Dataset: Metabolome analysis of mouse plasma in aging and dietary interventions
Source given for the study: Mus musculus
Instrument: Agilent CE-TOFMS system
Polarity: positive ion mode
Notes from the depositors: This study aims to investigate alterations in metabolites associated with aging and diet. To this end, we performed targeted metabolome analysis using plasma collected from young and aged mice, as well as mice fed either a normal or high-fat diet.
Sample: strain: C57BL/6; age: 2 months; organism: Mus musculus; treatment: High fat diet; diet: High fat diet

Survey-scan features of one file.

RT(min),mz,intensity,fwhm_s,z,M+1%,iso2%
9.89,97.216,2.6e3,6,-,-,-
9.91,93.049,2.6e3,9,-,-,-
9.94,425.213,6.6e3,17,-,-,-
9.96,65.977,9.2e3,4,-,-,-
9.96,66.371,6.0e3,7,-,-,-
9.96,66.691,4.2e3,10,-,-,-
9.97,297.239,2.8e3,13,-,-,-
9.98,66.559,4.7e3,5,-,-,-
9.98,162.996,2.7e3,7,-,-,-
10.02,66.465,5.6e3,6,-,-,-
10.03,62.061,6.8e3,4,-,-,-
10.03,68.067,2.7e3,7,-,-,-
10.06,425.220,7.0e3,5,1,23,-
10.06,66.936,3.3e3,7,-,-,-
10.08,67.167,3.3e3,5,-,-,-
10.11,66.474,5.3e3,7,-,-,-
10.11,67.026,3.3e3,8,-,-,-
10.11,267.228,2.5e3,6,-,-,-
10.13,66.390,5.9e3,5,-,-,-
10.13,135.002,4.6e3,11,-,-,-
10.13,93.052,2.7e3,23,-,-,-
10.16,97.171,8.3e3,63,-,-,-
10.16,87.042,3.4e3,57,-,-,-
10.19,66.898,3.5e3,5,-,-,-
10.23,377.330,3.3e3,42,-,-,-
10.24,457.353,3.2e3,43,-,-,-
10.25,87.080,2.8e3,6,-,-,-
10.27,425.213,6.7e3,15,1,26,-
10.29,297.245,2.5e3,13,-,-,-
10.31,66.296,7.1e3,5,-,-,-
10.32,66.587,4.8e3,9,-,-,-
10.33,67.366,2.6e3,5,-,-,-
10.34,65.869,1.1e4,5,-,-,-
10.36,68.998,5.6e3,100,-,-,-
10.36,165.063,3.7e3,9,-,-,-
10.36,66.851,3.5e3,4,-,-,-
10.36,84.962,3.0e3,5,-,-,-
10.41,66.230,8.1e3,11,-,-,-
10.43,385.291,2.6e3,92,-,-,-
10.45,76.076,7.3e3,5,-,-,-
10.46,134.997,4.4e3,30,-,-,-
10.46,60.082,3.0e3,25,-,-,-
10.46,297.239,3.0e3,32,-,-,-
10.47,182.033,2.7e3,71,-,-,-
10.48,107.069,3.6e3,5,-,-,-
10.48,87.080,2.6e3,51,-,-,-
10.53,66.785,3.8e3,5,-,-,-
10.53,97.202,2.6e3,7,-,-,-
10.55,107.072,3.6e3,3,-,-,-
10.57,425.213,7.0e3,29,-,-,-
10.58,65.930,1.0e4,7,-,-,-
10.58,68.023,4.0e3,5,-,-,-
10.59,107.069,3.9e3,6,-,-,-
10.59,457.353,3.1e3,7,-,-,-
10.61,67.025,3.2e3,12,-,-,-
10.65,67.021,3.3e3,7,-,-,-
10.67,66.394,6.2e3,7,-,-,-
10.68,66.390,6.1e3,6,-,-,-
10.69,83.149,2.9e3,15,-,-,-
10.69,74.136,2.7e3,10,-,-,-
10.71,71.070,9.9e3,3,-,-,-
10.71,141.111,4.5e3,4,-,-,-
10.71,457.353,2.9e3,15,-,-,-
10.73,66.737,4.1e3,5,-,-,-
10.74,114.062,3.4e3,3,-,-,-
10.75,68.020,4.1e3,30,-,-,-
10.76,116.986,5.0e3,130,-,-,-
10.76,67.266,2.8e3,9,-,-,-
10.77,66.000,8.9e3,7,-,-,-
10.77,162.991,4.0e3,79,-,-,-
10.79,66.281,7.5e3,7,-,-,-
10.81,66.234,8.4e3,5,-,-,-
10.82,107.069,3.8e3,4,-,-,-
10.83,117.092,1.0e4,545,-,-,-
10.83,66.465,5.3e3,5,-,-,-
10.83,67.332,2.5e3,4,-,-,-
10.84,67.209,3.0e3,4,-,-,-
10.84,457.346,2.7e3,7,-,-,-
10.84,67.361,2.6e3,7,-,-,-
10.86,66.521,5.0e3,5,-,-,-
10.87,66.615,4.5e3,6,-,-,-
10.87,107.073,3.8e3,23,-,-,-
10.93,147.398,3.3e3,3,-,-,-
10.94,84.077,3.1e3,129,-,-,-
11.01,65.996,8.6e3,4,-,-,-
11.04,65.850,1.2e4,7,-,-,-
11.04,66.024,8.7e3,5,-,-,-
11.04,66.253,8.0e3,4,-,-,-
11.05,425.213,6.4e3,18,-,-,-
11.06,66.672,4.2e3,5,-,-,-
11.07,183.211,2.7e3,166,-,-,-
11.08,377.330,3.4e3,41,-,-,-
11.09,66.549,4.8e3,5,-,-,-
11.11,97.203,2.5e3,10,-,-,-
11.13,68.016,3.9e3,9,-,-,-
11.13,107.073,3.8e3,29,-,-,-
11.13,66.832,3.6e3,9,-,-,-
11.13,93.052,2.7e3,67,-,-,-
11.15,66.028,8.9e3,11,-,-,-
11.16,65.939,9.2e3,5,-,-,-
11.16,66.695,4.0e3,6,-,-,-
11.17,97.171,5.8e3,27,-,-,-
11.17,125.039,2.7e3,167,-,-,-
11.18,165.059,3.2e3,23,-,-,-
11.18,83.149,3.0e3,18,-,-,-
11.19,107.069,3.8e3,6,-,-,-
11.19,457.353,3.1e3,70,-,-,-
11.23,135.002,4.7e3,11,-,-,-
11.23,67.138,4.2e3,7,-,-,-
11.24,66.573,5.0e3,5,-,-,-
11.24,162.991,4.2e3,19,-,-,-
11.25,116.986,5.0e3,37,-,-,-
11.31,161.127,1.0e4,4,-,-,-
11.34,88.066,4.2e3,5,-,-,-
11.34,66.926,3.3e3,4,-,-,-
11.35,66.352,6.3e3,6,-,-,-
11.35,134.997,3.6e3,11,-,-,-
11.36,66.611,4.5e3,5,-,-,-
11.38,65.958,9.1e3,7,-,-,-
11.38,66.728,4.0e3,6,-,-,-
11.38,66.888,3.5e3,4,-,-,-
11.39,66.029,8.9e3,3,-,-,-
11.43,66.535,5.0e3,9,-,-,-
11.44,83.149,3.0e3,5,-,-,-
11.44,297.239,2.8e3,11,-,-,-
11.46,425.213,6.9e3,21,-,-,-
11.48,66.249,7.8e3,3,-,-,-
11.48,66.484,5.4e3,7,-,-,-
11.53,67.138,4.1e3,6,-,-,-
11.53,134.997,4.1e3,3,-,-,-
11.54,67.162,3.6e3,5,-,-,-
11.54,67.219,2.9e3,5,-,-,-
11.54,162.995,2.7e3,6,-,-,-
11.55,65.920,1.1e4,4,-,-,-
11.56,197.229,2.7e3,50,-,-,-
11.56,68.076,2.6e3,6,-,-,-
11.57,66.394,6.0e3,7,-,-,-
11.59,66.521,5.2e3,5,-,-,-
11.59,93.049,2.7e3,7,-,-,-
11.61,66.230,8.5e3,7,-,-,-
11.61,66.757,3.9e3,5,-,-,-
11.63,66.249,7.9e3,6,-,-,-
11.63,66.955,3.3e3,5,-,-,-
11.64,114.067,9.1e3,5,-,-,-
11.65,66.352,6.3e3,10,-,-,-
11.67,316.287,3.6e3,505,-,-,-
11.69,67.214,3.1e3,5,-,-,-
11.74,66.992,3.6e3,8,-,-,-
11.75,93.052,2.5e3,12,-,-,-
11.77,83.149,2.9e3,11,-,-,-
11.78,123.056,5.7e3,4,-,-,-
11.78,68.020,3.9e3,23,-,-,-
11.81,66.277,7.2e3,3,-,-,-
11.81,66.808,3.8e3,6,-,-,-
11.82,93.050,3.0e3,5,-,-,-
11.84,135.002,4.5e3,3,-,-,-
11.84,67.167,3.4e3,7,-,-,-
11.85,162.991,3.4e3,23,-,-,-
11.86,162.996,3.5e3,8,-,-,-
11.87,66.700,4.1e3,6,-,-,-
11.88,66.230,8.8e3,13,-,-,-
11.92,107.069,4.0e3,11,-,-,-
11.95,66.662,4.4e3,7,-,-,-
11.95,107.073,3.8e3,20,-,-,-
11.95,385.291,2.6e3,21,-,-,-
11.96,170.094,5.7e3,5,-,-,-
11.96,135.002,4.7e3,6,-,-,-
11.97,66.851,3.5e3,7,-,-,-
11.97,165.059,3.2e3,25,-,-,-
11.97,87.080,2.5e3,9,-,-,-
11.98,162.995,3.2e3,4,-,-,-
11.98,67.002,3.1e3,3,-,-,-
11.98,67.266,2.8e3,9,-,-,-
11.99,117.006,2.7e3,10,-,-,-
12.01,66.253,7.9e3,13,-,-,-
12.03,107.069,4.4e3,5,-,-,-
12.04,117.010,2.7e3,13,-,-,-
12.06,83.149,3.1e3,26,-,-,-
12.07,66.549,4.8e3,4,-,-,-
12.07,116.986,4.7e3,33,-,-,-
12.07,67.025,3.1e3,7,-,-,-
12.07,297.239,2.8e3,28,-,-,-
12.08,67.138,4.1e3,5,-,-,-
12.12,66.281,7.4e3,6,-,-,-
12.13,66.230,8.1e3,6,-,-,-
12.13,68.018,4.2e3,9,-,-,-
12.16,66.625,4.5e3,4,-,-,-
12.16,93.052,2.8e3,11,-,-,-
12.16,197.224,2.6e3,8,-,-,-
12.21,66.324,6.6e3,7,-,-,-
12.22,165.059,3.2e3,5,-,-,-
12.22,67.228,3.0e3,5,-,-,-
12.24,68.997,5.9e3,73,-,-,-
12.24,134.997,4.7e3,15,-,-,-
12.24,64.017,4.1e3,197,-,-,-
12.26,66.691,4.5e3,5,-,-,-
12.27,107.073,4.0e3,14,-,-,-
12.28,66.024,8.8e3,5,-,-,-
12.29,65.977,9.2e3,6,-,-,-
12.29,68.024,3.9e3,6,-,-,-
12.29,125.039,2.8e3,113,-,-,-
12.32,297.246,2.6e3,9,-,-,-
12.33,117.010,3.0e3,16,-,-,-
12.35,135.002,5.5e3,14,-,-,-
12.35,64.980,2.7e3,8,-,-,-
12.35,84.962,2.6e3,51,-,-,-
12.36,66.029,8.8e3,3,-,-,-
12.36,116.986,4.7e3,53,-,-,-
12.36,297.239,2.5e3,11,-,-,-
12.38,51.105,2.6e3,60,-,-,-
12.39,425.220,7.2e3,7,-,-,-
12.39,97.216,2.6e3,6,-,-,-
12.41,182.033,2.8e3,42,-,-,-
12.45,93.052,2.5e3,38,-,-,-
12.47,66.512,5.2e3,6,-,-,-
12.48,66.230,8.2e3,8,-,-,-
12.51,425.213,6.8e3,47,-,-,-
12.52,66.371,6.2e3,5,-,-,-
12.52,66.870,3.5e3,5,-,-,-
12.54,66.277,7.4e3,3,-,-,-
12.55,84.959,2.6e3,13,-,-,-
12.55,74.135,2.5e3,10,-,-,-
12.57,66.832,3.5e3,5,-,-,-
12.58,68.021,4.1e3,5,-,-,-
12.61,66.964,3.5e3,10,-,-,-
12.62,134.997,4.3e3,11,-,-,-
12.62,165.063,3.5e3,12,-,-,-
12.65,385.291,2.7e3,14,-,-,-
12.66,68.017,3.6e3,4,-,-,-
12.67,425.213,6.4e3,12,-,-,-
12.73,66.024,8.5e3,12,-,-,-
12.76,66.559,4.9e3,9,-,-,-
12.76,68.016,4.1e3,7,-,-,-
12.76,457.353,2.6e3,7,-,-,-
12.77,69.000,5.3e3,7,-,-,-
12.77,66.550,4.7e3,6,-,-,-
12.77,87.080,2.7e3,45,-,-,-
12.77,64.980,2.7e3,9,-,-,-
12.77,97.216,2.5e3,5,-,-,-
12.78,117.010,2.7e3,22,-,-,-
12.82,385.291,2.6e3,37,-,-,-
12.83,107.069,4.1e3,35,-,-,-
12.84,65.841,1.1e4,5,-,-,-
12.84,66.408,6.1e3,7,-,-,-
12.85,65.991,9.2e3,8,-,-,-
12.85,67.011,3.1e3,6,-,-,-
12.86,457.347,2.6e3,4,-,-,-
12.88,67.171,3.5e3,7,-,-,-
12.89,116.108,4.6e3,5,-,-,-
12.91,425.220,6.4e3,7,-,-,-
12.91,67.026,3.4e3,5,-,-,-
12.92,107.073,3.5e3,9,-,-,-
12.93,67.276,2.7e3,8,-,-,-
12.95,425.214,6.6e3,11,-,-,-
12.95,66.870,3.7e3,8,-,-,-
12.95,457.353,2.9e3,11,-,-,-
12.97,165.059,3.3e3,7,-,-,-
12.98,134.997,4.8e3,12,-,-,-
12.99,297.239,2.6e3,15,-,-,-
13.01,66.648,4.2e3,4,-,-,-
13.02,66.230,8.3e3,9,-,-,-
13.03,67.328,2.7e3,6,-,-,-
13.04,66.992,3.2e3,7,-,-,-
13.05,66.253,7.5e3,4,-,-,-
13.05,83.149,3.0e3,37,-,-,-
13.06,117.010,2.9e3,6,-,-,-
13.06,87.081,2.7e3,8,-,-,-
13.07,197.224,2.6e3,11,-,-,-
13.11,66.413,5.9e3,6,-,-,-
13.11,267.229,2.6e3,13,-,-,-
13.13,66.695,4.1e3,6,-,-,-
13.13,369.302,4.0e3,11,-,-,-
13.13,66.983,3.2e3,6,-,-,-
13.13,165.063,3.1e3,9,-,-,-
13.14,425.213,6.5e3,27,-,-,-
13.14,107.073,3.5e3,7,-,-,-
13.16,65.939,9.8e3,6,-,-,-
13.16,165.059,3.7e3,44,-,-,-
13.17,135.002,6.9e3,12,-,-,-
13.17,162.991,4.8e3,72,1,20,-
13.17,84.961,3.8e3,23,-,-,-
13.19,67.209,3.0e3,5,-,-,-
13.22,369.296,4.6e3,7,-,-,-
13.22,66.992,3.2e3,4,-,-,-
13.23,107.069,4.1e3,23,-,-,-
13.24,116.986,5.1e3,25,-,-,-
13.25,182.033,3.1e3,91,-,-,-
13.27,67.333,2.7e3,5,-,-,-
13.28,66.366,6.6e3,3,-,-,-
13.34,67.356,2.6e3,6,-,-,-
13.35,139.051,1.0e4,5,-,-,-
13.35,117.008,2.6e3,6,-,-,-
13.36,134.997,4.9e3,13,-,-,-
13.36,77.049,4.1e3,6,-,-,-
13.36,141.065,3.3e3,3,-,-,-
13.37,210.137,7.8e3,5,-,-,-
13.37,457.353,2.8e3,47,-,-,-
13.38,68.072,2.8e3,7,-,-,-
13.43,107.069,3.7e3,3,-,-,-
13.44,267.229,2.6e3,17,-,-,-
13.44,97.212,2.6e3,4,-,-,-
13.46,66.380,6.3e3,7,-,-,-
13.46,117.010,3.0e3,11,-,-,-
13.47,65.930,9.6e3,5,-,-,-
13.47,135.002,5.1e3,6,-,-,-
13.47,297.239,2.8e3,17,-,-,-
13.47,51.106,2.7e3,81,-,-,-
13.47,84.959,2.5e3,23,-,-,-
13.49,93.052,2.8e3,53,-,-,-
13.52,66.898,3.4e3,4,-,-,-
13.54,134.997,5.0e3,15,-,-,-
13.54,66.531,4.8e3,5,-,-,-
13.56,64.975,2.5e3,6,-,-,-
13.58,160.133,8.3e3,5,-,-,-
13.58,66.498,5.2e3,5,-,-,-
13.58,369.302,4.4e3,30,-,-,-
13.59,297.245,2.8e3,4,-,-,-
13.63,162.991,4.5e3,18,1,21,-
13.65,66.606,4.7e3,6,-,-,-
13.65,67.295,2.7e3,5,-,-,-
13.66,425.220,6.6e3,13,-,-,-
13.67,87.080,2.7e3,29,-,-,-
13.69,66.512,5.2e3,7,-,-,-
13.71,66.568,4.7e3,5,-,-,-
13.71,83.149,2.8e3,7,-,-,-
13.76,107.073,4.0e3,28,-,-,-
13.78,377.330,3.3e3,153,-,-,-
13.79,66.230,8.4e3,5,-,-,-
13.81,385.291,2.6e3,25,-,-,-
13.83,68.997,5.3e3,9,-,-,-
13.83,369.296,3.8e3,5,-,-,-
13.84,135.002,4.7e3,7,-,-,-
13.84,117.010,2.9e3,22,-,-,-
13.86,138.582,3.7e3,5,-,-,-
13.89,68.021,4.5e3,24,-,-,-
13.91,65.883,1.0e4,5,-,-,-
13.91,68.072,2.6e3,12,-,-,-
13.93,67.171,3.4e3,5,-,-,-
13.94,69.000,4.9e3,18,-,-,-
13.94,165.059,3.1e3,8,-,-,-
13.99,385.291,2.7e3,21,-,-,-
14.01,66.695,4.2e3,5,-,-,-
14.03,164.984,2.6e3,14,-,-,-
14.04,134.997,4.7e3,12,-,-,-
14.04,68.015,3.6e3,7,-,-,-
14.05,165.063,3.6e3,5,-,-,-
14.05,84.960,2.5e3,21,-,-,-
14.06,68.998,5.8e3,43,-,-,-
14.07,107.069,3.8e3,16,-,-,-
14.08,116.996,5.0e3,5,-,-,-
14.11,68.020,3.8e3,13,-,-,-
14.12,165.059,3.2e3,13,-,-,-
14.14,66.775,3.8e3,11,-,-,-
14.14,93.048,2.6e3,5,-,-,-
14.14,74.136,2.6e3,8,-,-,-
14.16,66.832,3.7e3,10,-,-,-
14.17,66.024,8.7e3,5,-,-,-
14.17,144.140,6.2e3,5,-,-,-
14.18,67.271,2.8e3,6,-,-,-
14.21,67.342,2.6e3,8,-,-,-
14.24,66.663,4.4e3,4,-,-,-
14.25,297.239,2.7e3,31,-,-,-
14.26,130.158,3.9e3,6,-,-,-
14.26,68.072,2.8e3,9,-,-,-
14.29,107.072,3.6e3,3,-,-,-
14.29,64.019,3.5e3,6,-,-,-
14.32,135.002,5.8e3,11,-,-,-
14.32,162.991,4.5e3,37,-,-,-
14.32,67.318,2.6e3,7,-,-,-
14.35,133.039,6.3e3,3,-,-,-
14.37,66.230,8.1e3,5,-,-,-
14.38,66.597,4.6e3,4,-,-,-
14.41,425.220,6.7e3,6,-,-,-
14.43,68.021,4.3e3,12,-,-,-
14.44,64.019,3.6e3,9,-,-,-
14.45,83.149,2.9e3,21,-,-,-
14.46,457.353,2.9e3,43,-,-,-
14.46,84.961,2.9e3,27,-,-,-
14.47,116.986,4.9e3,13,-,-,-
14.47,67.181,3.2e3,6,-,-,-
14.48,65.925,1.0e4,5,-,-,-
14.51,107.073,3.7e3,20,-,-,-
14.51,295.154,3.3e3,4,-,-,-
14.53,165.059,3.3e3,11,-,-,-
14.53,67.026,3.2e3,16,-,-,-
14.59,65.874,1.1e4,5,-,-,-
14.59,134.997,4.5e3,9,-,-,-
14.59,51.106,2.6e3,27,-,-,-
14.61,107.069,3.4e3,4,-,-,-
14.62,68.022,3.8e3,8,-,-,-
14.63,67.276,2.6e3,3,-,-,-
14.64,224.151,1.1e4,5,-,-,-
14.65,91.053,1.1e4,5,-,-,-
14.65,369.295,3.6e3,6,-,-,-
14.66,66.230,8.0e3,6,-,-,-
14.66,67.219,2.8e3,5,-,-,-
14.67,65.940,9.2e3,5,-,-,-
14.72,165.059,3.7e3,6,-,-,-
14.73,135.002,5.9e3,13,-,-,-
14.73,84.962,2.7e3,7,-,-,-
